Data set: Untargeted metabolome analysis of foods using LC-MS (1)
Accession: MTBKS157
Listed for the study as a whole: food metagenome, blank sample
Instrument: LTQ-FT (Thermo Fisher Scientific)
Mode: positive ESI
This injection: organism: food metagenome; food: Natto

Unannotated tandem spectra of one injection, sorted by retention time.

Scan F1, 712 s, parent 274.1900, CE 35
(115.071, 14)
(140.085, 34)
(142.037, 66)
(157.046, 129)
(158.125, 57)
(169.083, 20)
(175.082, 575)
(211.169, 21)
(214.096, 64)
(215.119, 209)
(228.158, 29)
(237.997, 14)
(239.164, 105)
(240.127, 33)
(243.102, 18)
(256.162, 179)
(257.259, 999)
(265.081, 61)

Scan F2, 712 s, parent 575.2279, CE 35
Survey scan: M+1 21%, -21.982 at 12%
(244.155, 41)
(301.186, 29)
(331.349, 31)
(341.356, 29)
(359.279, 36)
(402.350, 43)
(411.273, 61)
(412.189, 45)
(413.294, 28)
(427.477, 46)
(428.296, 66)
(429.336, 139)
(442.258, 34)
(446.288, 42)
(459.390, 45)
(460.377, 35)
(487.354, 38)
(499.398, 78)
(512.414, 44)
(530.343, 37)
(531.381, 71)
(539.383, 92)
(540.414, 63)
(556.366, 486)
(557.354, 999)
(558.393, 199)
(565.600, 103)
(567.041, 41)

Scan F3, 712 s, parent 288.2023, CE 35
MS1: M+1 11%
(111.936, 17)
(115.007, 15)
(140.033, 30)
(156.078, 103)
(157.038, 133)
(158.021, 105)
(159.050, 16)
(175.113, 687)
(176.155, 124)
(183.179, 15)
(211.129, 13)
(225.114, 12)
(228.168, 70)
(229.175, 186)
(230.261, 61)
(242.179, 27)
(243.294, 15)
(253.178, 135)
(254.250, 85)
(255.241, 14)
(270.314, 260)
(271.216, 999)
(272.193, 418)

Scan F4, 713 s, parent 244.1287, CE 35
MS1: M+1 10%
(100.969, 21)
(129.015, 14)
(130.041, 123)
(147.048, 974)
(198.157, 23)
(209.112, 13)
(226.071, 102)
(227.120, 999)
(235.765, 15)

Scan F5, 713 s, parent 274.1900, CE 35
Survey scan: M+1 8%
(111.859, 20)
(140.062, 30)
(142.059, 59)
(157.031, 135)
(158.085, 88)
(168.971, 19)
(175.118, 532)
(211.142, 12)
(214.119, 59)
(215.081, 176)
(215.995, 12)
(228.231, 22)
(238.094, 13)
(239.215, 96)
(240.120, 27)
(243.227, 15)
(244.126, 14)
(256.165, 208)
(257.231, 999)
(264.958, 99)
(265.822, 15)

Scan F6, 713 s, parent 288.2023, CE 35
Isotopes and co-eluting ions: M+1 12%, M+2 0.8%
(112.031, 12)
(115.061, 13)
(116.089, 20)
(140.087, 28)
(156.101, 92)
(157.031, 129)
(158.039, 62)
(159.178, 17)
(175.084, 613)
(176.087, 128)
(182.972, 12)
(225.225, 19)
(226.205, 14)
(228.192, 58)
(229.172, 167)
(230.212, 57)
(242.150, 22)
(253.189, 137)
(254.189, 96)
(270.296, 264)
(271.211, 999)
(272.191, 366)

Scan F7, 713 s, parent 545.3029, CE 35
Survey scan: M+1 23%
(241.141, 42)
(243.048, 89)
(244.187, 35)
(269.162, 81)
(286.205, 411)
(303.226, 710)
(314.303, 32)
(364.261, 49)
(371.321, 83)
(380.172, 33)
(382.320, 134)
(383.339, 83)
(387.899, 37)
(397.152, 33)
(398.270, 53)
(399.302, 818)
(416.348, 48)
(417.344, 999)
(432.352, 39)
(493.492, 39)
(500.372, 218)
(509.354, 116)
(510.347, 200)
(511.338, 35)
(526.531, 71)
(527.506, 368)
(528.371, 931)
(536.218, 31)

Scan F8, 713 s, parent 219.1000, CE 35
(130.009, 12)
(148.055, 936)
(173.065, 88)
(184.037, 254)
(200.990, 999)
(202.114, 41)

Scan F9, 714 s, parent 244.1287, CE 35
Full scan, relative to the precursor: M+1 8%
(129.076, 23)
(130.022, 99)
(146.985, 999)
(198.236, 16)
(199.153, 15)
(209.128, 23)
(226.084, 95)
(227.078, 974)

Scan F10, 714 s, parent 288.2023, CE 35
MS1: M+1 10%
(111.963, 13)
(115.000, 16)
(116.040, 12)
(140.121, 36)
(156.090, 88)
(157.039, 127)
(158.151, 80)
(175.086, 642)
(176.161, 120)
(183.160, 11)
(211.179, 11)
(228.250, 66)
(229.228, 151)
(230.239, 39)
(242.260, 19)
(253.192, 126)
(254.164, 74)
(255.215, 11)
(270.243, 244)
(271.230, 999)
(272.288, 300)

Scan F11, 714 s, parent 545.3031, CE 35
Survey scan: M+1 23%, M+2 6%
(175.074, 29)
(215.217, 30)
(243.096, 58)
(244.235, 54)
(269.161, 87)
(286.197, 403)
(303.292, 779)
(371.306, 53)
(382.269, 154)
(383.292, 89)
(387.939, 45)
(397.327, 57)
(398.477, 76)
(399.355, 733)
(414.910, 40)
(416.406, 80)
(417.365, 961)
(432.365, 36)
(486.443, 30)
(492.366, 41)
(493.404, 40)
(500.387, 230)
(501.410, 33)
(510.504, 234)
(511.380, 46)
(526.386, 57)
(527.451, 338)
(528.393, 999)

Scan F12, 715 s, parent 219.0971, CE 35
(129.946, 13)
(147.972, 903)
(173.066, 97)
(184.064, 200)
(201.008, 999)
(202.131, 27)

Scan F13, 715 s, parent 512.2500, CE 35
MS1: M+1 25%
(178.146, 25)
(190.058, 17)
(209.109, 16)
(223.226, 15)
(226.053, 17)
(227.066, 28)
(234.188, 93)
(244.054, 123)
(251.114, 846)
(262.170, 85)
(267.077, 21)
(337.738, 10)
(362.228, 55)
(380.261, 999)
(383.306, 27)
(398.277, 25)
(399.320, 130)
(409.226, 61)
(460.384, 11)
(477.245, 413)
(494.264, 599)
(495.370, 270)
(502.985, 31)

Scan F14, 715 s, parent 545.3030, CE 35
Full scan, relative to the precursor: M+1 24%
(215.131, 45)
(243.024, 147)
(268.066, 41)
(269.163, 120)
(286.220, 385)
(303.220, 792)
(314.204, 78)
(354.228, 45)
(371.306, 73)
(381.310, 87)
(382.287, 151)
(383.318, 112)
(397.281, 63)
(398.337, 59)
(399.341, 927)
(416.255, 55)
(417.329, 999)
(426.165, 43)
(432.299, 37)
(493.272, 62)
(500.449, 209)
(509.532, 107)
(510.355, 248)
(511.365, 95)
(526.427, 79)
(527.408, 311)
(528.356, 985)
(529.304, 54)

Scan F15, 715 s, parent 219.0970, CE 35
(130.099, 12)
(148.032, 787)
(173.040, 94)
(183.938, 176)
(201.069, 999)
(202.073, 26)

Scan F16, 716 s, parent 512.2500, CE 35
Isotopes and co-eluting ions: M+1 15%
(166.064, 30)
(178.088, 28)
(190.218, 14)
(209.087, 11)
(223.099, 40)
(225.771, 19)
(227.087, 26)
(234.135, 129)
(244.143, 93)
(251.206, 835)
(262.174, 61)
(267.200, 20)
(270.219, 14)
(362.328, 59)
(380.264, 999)
(383.253, 29)
(384.400, 11)
(398.239, 22)
(399.315, 139)
(409.344, 69)
(460.391, 14)
(476.345, 17)
(477.330, 401)
(494.317, 555)
(495.344, 314)
(500.023, 15)
(502.764, 17)
(503.608, 24)

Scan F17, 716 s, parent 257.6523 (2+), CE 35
(129.075, 71)
(197.109, 37)
(199.131, 14)
(212.177, 36)
(214.122, 136)
(222.115, 75)
(226.229, 11)
(235.178, 178)
(240.015, 223)
(241.162, 97)
(242.882, 25)
(244.154, 14)
(249.011, 881)
(270.209, 22)
(301.272, 314)
(328.044, 14)
(381.299, 27)
(385.169, 22)
(398.285, 78)
(399.297, 13)
(415.339, 999)
(426.294, 12)
(496.289, 14)

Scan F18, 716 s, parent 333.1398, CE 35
(147.989, 19)
(185.963, 19)
(204.120, 26)
(241.023, 103)
(258.248, 18)
(297.244, 12)
(298.173, 56)
(315.172, 999)
(316.146, 857)
(324.255, 12)

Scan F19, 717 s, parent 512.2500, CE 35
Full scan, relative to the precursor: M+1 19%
(166.036, 14)
(178.054, 37)
(189.990, 16)
(206.037, 11)
(209.135, 19)
(223.187, 31)
(225.980, 17)
(227.091, 20)
(234.160, 105)
(244.043, 101)
(251.132, 858)
(262.030, 85)
(267.136, 22)
(270.037, 23)
(362.336, 49)
(380.281, 999)
(383.395, 26)
(384.241, 11)
(398.427, 48)
(399.354, 163)
(409.261, 62)
(460.271, 12)
(468.279, 16)
(476.810, 81)
(477.469, 325)
(494.281, 653)
(495.371, 397)
(503.042, 38)

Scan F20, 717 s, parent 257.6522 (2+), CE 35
(84.098, 10)
(129.014, 86)
(147.030, 14)
(197.123, 45)
(199.077, 14)
(212.118, 18)
(214.053, 130)
(222.118, 148)
(223.101, 14)
(225.570, 11)
(226.418, 25)
(234.153, 21)
(235.146, 254)
(240.073, 282)
(241.065, 145)
(243.187, 26)
(244.175, 11)
(249.011, 999)
(250.165, 21)
(270.153, 33)
(301.302, 291)
(328.542, 15)
(381.372, 15)
(398.382, 48)
(399.247, 13)
(400.286, 17)
(415.272, 945)

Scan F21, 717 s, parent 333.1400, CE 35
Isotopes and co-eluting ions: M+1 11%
(133.085, 10)
(146.999, 15)
(148.058, 13)
(186.117, 30)
(187.076, 11)
(200.091, 21)
(200.984, 13)
(204.124, 28)
(234.293, 12)
(241.043, 90)
(244.049, 11)
(258.142, 23)
(262.281, 16)
(272.166, 15)
(275.156, 15)
(298.258, 24)
(300.242, 11)
(315.170, 999)
(316.092, 620)
(324.067, 37)

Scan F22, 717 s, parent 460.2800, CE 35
(147.002, 131)
(156.995, 94)
(185.020, 245)
(222.198, 108)
(234.160, 73)
(240.229, 425)
(245.148, 47)
(258.178, 999)
(259.201, 67)
(262.193, 49)
(276.207, 864)
(286.352, 61)
(296.161, 69)
(313.223, 68)
(314.221, 424)
(329.361, 62)
(332.318, 88)
(347.206, 596)
(372.252, 37)
(415.257, 49)
(424.299, 150)
(425.376, 147)
(426.263, 38)
(441.462, 602)
(442.332, 806)
(443.377, 296)
(448.813, 42)
(450.905, 96)

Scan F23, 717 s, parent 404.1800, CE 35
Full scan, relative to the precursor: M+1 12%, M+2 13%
(130.061, 32)
(147.006, 75)
(148.008, 22)
(175.100, 44)
(204.150, 44)
(205.144, 47)
(240.126, 85)
(256.201, 40)
(258.122, 211)
(262.000, 24)
(264.831, 22)
(274.183, 149)
(275.164, 102)
(276.150, 85)
(278.216, 46)
(289.278, 23)
(303.354, 24)
(313.314, 24)
(333.274, 22)
(367.204, 33)
(368.285, 137)
(369.196, 53)
(370.150, 90)
(371.191, 34)
(385.440, 300)
(386.331, 999)
(387.219, 496)
(395.342, 38)

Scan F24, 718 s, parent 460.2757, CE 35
(146.984, 76)
(157.054, 81)
(184.994, 326)
(199.097, 42)
(222.174, 134)
(227.074, 50)
(234.258, 78)
(238.085, 32)
(240.241, 442)
(246.178, 40)
(258.218, 999)
(262.240, 43)
(276.196, 786)
(286.260, 58)
(314.099, 360)
(329.239, 72)
(332.326, 58)
(347.282, 516)
(373.236, 35)
(385.369, 37)
(389.402, 51)
(423.471, 97)
(424.434, 153)
(425.353, 256)
(441.329, 481)
(442.309, 902)
(443.402, 113)
(451.123, 67)

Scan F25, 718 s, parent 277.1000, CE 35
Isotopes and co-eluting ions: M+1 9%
(259.067, 999)
(260.051, 52)
(267.827, 11)

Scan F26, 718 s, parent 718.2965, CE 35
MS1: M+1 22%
(239.939, 29)
(257.151, 39)
(258.145, 59)
(275.204, 107)
(297.237, 56)
(298.234, 20)
(314.083, 31)
(385.327, 21)
(408.180, 37)
(426.180, 264)
(442.128, 20)
(443.196, 80)
(444.279, 37)
(445.498, 43)
(460.320, 93)
(536.304, 98)
(537.232, 133)
(554.310, 999)
(555.389, 77)
(571.724, 26)
(572.385, 298)
(665.193, 85)
(666.301, 40)
(682.378, 321)
(683.317, 217)
(699.616, 126)
(700.380, 519)
(701.334, 111)

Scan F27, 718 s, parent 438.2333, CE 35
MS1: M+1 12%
(129.005, 26)
(147.045, 40)
(195.093, 13)
(212.074, 16)
(247.106, 81)
(274.207, 33)
(275.160, 76)
(276.153, 46)
(292.203, 403)
(293.202, 90)
(308.800, 10)
(310.219, 999)
(372.183, 24)
(375.174, 11)
(384.962, 10)
(402.261, 41)
(403.349, 49)
(419.330, 20)
(420.344, 139)
(421.361, 199)
(428.667, 52)

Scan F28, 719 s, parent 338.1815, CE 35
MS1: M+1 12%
(136.077, 24)
(140.059, 19)
(156.918, 69)
(158.031, 68)
(175.095, 166)
(206.119, 160)
(217.180, 16)
(233.218, 13)
(261.224, 19)
(278.233, 108)
(279.253, 114)
(292.361, 13)
(296.296, 13)
(303.160, 111)
(304.281, 39)
(320.173, 300)
(321.198, 999)
(329.259, 56)

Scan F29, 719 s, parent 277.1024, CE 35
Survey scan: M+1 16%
(241.122, 12)
(259.058, 999)
(260.118, 23)

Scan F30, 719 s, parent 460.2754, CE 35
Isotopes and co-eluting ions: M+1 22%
(147.097, 121)
(157.099, 97)
(185.073, 368)
(222.229, 177)
(227.159, 36)
(234.046, 130)
(240.106, 460)
(246.119, 50)
(258.168, 999)
(276.060, 983)
(286.248, 57)
(296.272, 40)
(314.131, 350)
(329.197, 72)
(332.338, 56)
(345.061, 39)
(347.247, 547)
(355.207, 29)
(374.410, 31)
(381.388, 39)
(416.372, 37)
(423.324, 67)
(424.364, 289)
(425.351, 288)
(441.283, 546)
(442.291, 848)
(443.382, 152)
(450.777, 32)

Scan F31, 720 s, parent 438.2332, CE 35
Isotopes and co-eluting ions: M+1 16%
(129.024, 33)
(147.011, 42)
(247.251, 89)
(275.156, 75)
(276.147, 32)
(292.154, 337)
(293.241, 103)
(310.220, 999)
(367.202, 10)
(402.490, 48)
(403.313, 49)
(419.153, 25)
(420.334, 140)
(421.359, 185)
(429.347, 25)

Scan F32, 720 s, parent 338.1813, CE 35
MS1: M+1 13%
(136.028, 13)
(140.062, 20)
(157.024, 62)
(158.076, 44)
(172.926, 10)
(175.150, 171)
(206.069, 187)
(216.983, 15)
(233.214, 17)
(260.115, 11)
(261.292, 12)
(275.129, 15)
(278.120, 77)
(279.153, 136)
(292.195, 14)
(303.253, 127)
(304.253, 59)
(320.198, 322)
(321.283, 999)
(326.838, 12)
(328.833, 176)
(329.888, 14)

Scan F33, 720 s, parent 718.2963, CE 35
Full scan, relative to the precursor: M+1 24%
(257.124, 66)
(258.146, 38)
(275.181, 76)
(297.179, 72)
(314.200, 20)
(403.164, 20)
(408.235, 42)
(425.263, 29)
(426.214, 204)
(442.437, 21)
(443.279, 85)
(444.330, 18)
(460.248, 157)
(519.395, 17)
(536.316, 46)
(537.336, 104)
(554.242, 999)
(555.310, 59)
(560.488, 21)
(572.302, 322)
(647.605, 21)
(665.264, 105)
(666.360, 38)
(682.294, 231)
(683.325, 253)
(699.630, 85)
(700.311, 500)
(701.400, 111)

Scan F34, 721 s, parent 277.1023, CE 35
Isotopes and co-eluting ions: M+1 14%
(259.077, 999)
(260.161, 13)

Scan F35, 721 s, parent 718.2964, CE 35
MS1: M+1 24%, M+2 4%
(240.213, 27)
(257.171, 38)
(258.292, 40)
(275.034, 74)
(297.188, 64)
(314.013, 36)
(315.184, 16)
(403.294, 15)
(408.281, 39)
(426.189, 218)
(442.327, 26)
(443.400, 92)
(460.185, 95)
(519.345, 14)
(536.374, 50)
(537.208, 116)
(554.258, 999)
(555.307, 77)
(560.318, 15)
(571.291, 22)
(572.257, 301)
(664.288, 21)
(665.411, 48)
(666.256, 52)
(682.319, 228)
(683.322, 225)
(700.241, 538)
(701.359, 116)

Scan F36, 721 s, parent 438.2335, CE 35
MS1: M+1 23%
(129.074, 34)
(135.963, 13)
(147.016, 47)
(212.048, 12)
(247.215, 121)
(274.215, 18)
(275.117, 72)
(276.150, 41)
(292.196, 348)
(293.243, 91)
(310.237, 999)
(394.970, 10)
(402.330, 36)
(403.283, 32)
(419.385, 15)
(420.278, 130)
(421.228, 202)
(428.806, 55)

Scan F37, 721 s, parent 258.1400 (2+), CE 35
(84.015, 20)
(112.037, 11)
(128.980, 311)
(139.063, 12)
(147.042, 11)
(157.069, 23)
(195.080, 40)
(197.122, 12)
(213.121, 18)
(214.173, 43)
(222.166, 584)
(223.174, 26)
(234.451, 13)
(235.143, 41)
(235.757, 21)
(240.102, 999)
(241.176, 169)
(243.201, 11)
(249.087, 232)
(249.730, 72)
(301.155, 112)
(302.094, 14)
(329.911, 13)
(398.100, 11)
(415.281, 321)
(416.346, 64)

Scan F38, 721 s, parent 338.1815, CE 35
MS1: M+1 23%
(114.923, 12)
(135.959, 28)
(140.015, 29)
(157.012, 63)
(158.005, 37)
(175.139, 158)
(206.108, 172)
(228.937, 11)
(233.245, 15)
(261.256, 27)
(278.169, 90)
(279.159, 121)
(292.236, 28)
(303.148, 130)
(304.280, 59)
(320.294, 364)
(321.215, 999)
(328.939, 220)
(329.827, 18)
(331.065, 12)
(331.989, 17)

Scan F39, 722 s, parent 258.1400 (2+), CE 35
(83.969, 24)
(101.050, 11)
(129.059, 317)
(139.099, 12)
(147.142, 11)
(195.098, 30)
(197.067, 15)
(213.203, 33)
(214.103, 43)
(222.173, 543)
(223.151, 22)
(235.238, 64)
(240.117, 999)
(241.217, 158)
(249.220, 210)
(301.312, 66)
(302.314, 18)
(415.279, 231)
(416.283, 32)

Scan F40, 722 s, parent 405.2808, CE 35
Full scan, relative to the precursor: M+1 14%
(288.309, 999)
(387.182, 41)
(388.208, 18)

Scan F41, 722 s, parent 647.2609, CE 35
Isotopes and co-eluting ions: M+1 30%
(216.071, 47)
(244.131, 104)
(258.143, 99)
(276.182, 93)
(301.196, 56)
(354.159, 114)
(355.125, 39)
(372.193, 130)
(373.169, 52)
(390.227, 125)
(404.349, 37)
(438.236, 40)
(455.169, 73)
(465.231, 150)
(466.282, 220)
(473.214, 47)
(482.589, 84)
(483.215, 999)
(484.232, 112)
(500.150, 189)
(501.211, 738)
(519.363, 176)
(594.332, 68)
(611.228, 236)
(612.305, 114)
(628.513, 180)
(629.315, 918)
(630.402, 278)

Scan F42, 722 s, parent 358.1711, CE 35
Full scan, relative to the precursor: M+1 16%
(130.006, 20)
(146.991, 83)
(212.100, 44)
(244.161, 249)
(322.245, 16)
(323.188, 33)
(324.244, 57)
(340.199, 999)
(341.159, 460)
(348.942, 27)

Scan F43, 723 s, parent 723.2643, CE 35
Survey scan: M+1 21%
(218.989, 522)
(403.361, 89)
(454.197, 132)
(464.434, 129)
(470.278, 99)
(472.388, 131)
(490.157, 148)
(506.660, 136)
(507.369, 168)
(515.346, 418)
(541.348, 111)
(542.414, 79)
(556.445, 79)
(559.322, 278)
(561.209, 92)
(576.304, 81)
(577.315, 163)
(591.478, 99)
(605.581, 134)
(608.543, 108)
(615.510, 107)
(668.685, 245)
(669.602, 89)
(686.423, 294)
(687.365, 223)
(704.402, 633)
(705.354, 999)
(706.562, 79)

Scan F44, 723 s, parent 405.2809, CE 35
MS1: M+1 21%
(288.231, 999)
(387.148, 38)
(388.179, 13)

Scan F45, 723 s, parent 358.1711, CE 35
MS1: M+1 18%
(129.991, 23)
(147.004, 67)
(212.027, 44)
(244.233, 245)
(322.379, 33)
(323.148, 37)
(324.325, 66)
(340.209, 999)
(341.210, 462)
(348.805, 24)

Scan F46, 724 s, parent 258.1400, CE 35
(83.916, 39)
(111.966, 13)
(128.995, 377)
(138.970, 11)
(147.092, 11)
(157.083, 13)
(195.147, 35)
(197.072, 14)
(212.096, 13)
(213.134, 27)
(214.146, 22)
(222.150, 666)
(223.082, 19)
(235.292, 31)
(240.092, 999)
(241.105, 155)
(249.238, 146)

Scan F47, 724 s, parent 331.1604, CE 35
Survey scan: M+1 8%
(100.930, 14)
(129.046, 29)
(130.056, 295)
(146.955, 999)
(156.997, 238)
(184.946, 824)
(199.102, 12)
(203.123, 17)
(204.056, 14)
(225.961, 17)
(230.168, 18)
(242.109, 20)
(243.042, 21)
(244.111, 578)
(260.196, 11)
(274.128, 16)
(277.992, 15)
(279.057, 66)
(285.118, 30)
(294.003, 19)
(296.117, 278)
(297.216, 35)
(300.328, 11)
(301.182, 33)
(313.110, 583)
(314.076, 374)
(315.071, 15)
(319.289, 20)

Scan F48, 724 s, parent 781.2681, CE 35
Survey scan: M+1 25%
(276.145, 214)
(277.176, 109)
(375.379, 68)
(385.855, 96)
(439.241, 108)
(460.943, 86)
(506.551, 113)
(515.468, 89)
(519.696, 231)
(521.124, 147)
(547.516, 62)
(554.613, 102)
(581.761, 135)
(583.314, 131)
(606.660, 78)
(633.317, 125)
(634.950, 158)
(663.410, 274)
(666.357, 59)
(691.368, 65)
(694.050, 133)
(718.801, 116)
(723.427, 215)
(726.694, 59)
(745.277, 121)
(763.189, 999)
(764.407, 383)
(772.004, 174)

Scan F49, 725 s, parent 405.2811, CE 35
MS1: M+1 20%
(288.213, 999)
(387.278, 26)

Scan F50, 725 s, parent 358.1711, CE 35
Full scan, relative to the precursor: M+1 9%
(130.000, 22)
(146.963, 88)
(184.140, 12)
(212.046, 59)
(244.142, 287)
(322.218, 10)
(323.148, 45)
(324.288, 60)
(340.234, 999)
(341.140, 481)

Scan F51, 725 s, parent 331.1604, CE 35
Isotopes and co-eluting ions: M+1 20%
(100.966, 27)
(129.951, 338)
(146.962, 999)
(157.019, 204)
(180.979, 12)
(185.021, 844)
(216.245, 15)
(224.045, 11)
(226.076, 15)
(228.973, 12)
(242.218, 17)
(244.190, 571)
(266.710, 10)
(269.280, 12)
(270.247, 22)
(272.122, 13)
(279.287, 62)
(280.846, 23)
(294.997, 28)
(296.181, 320)
(297.170, 22)
(301.236, 31)
(303.878, 16)
(308.031, 11)
(313.127, 518)
(314.194, 368)
(322.303, 135)
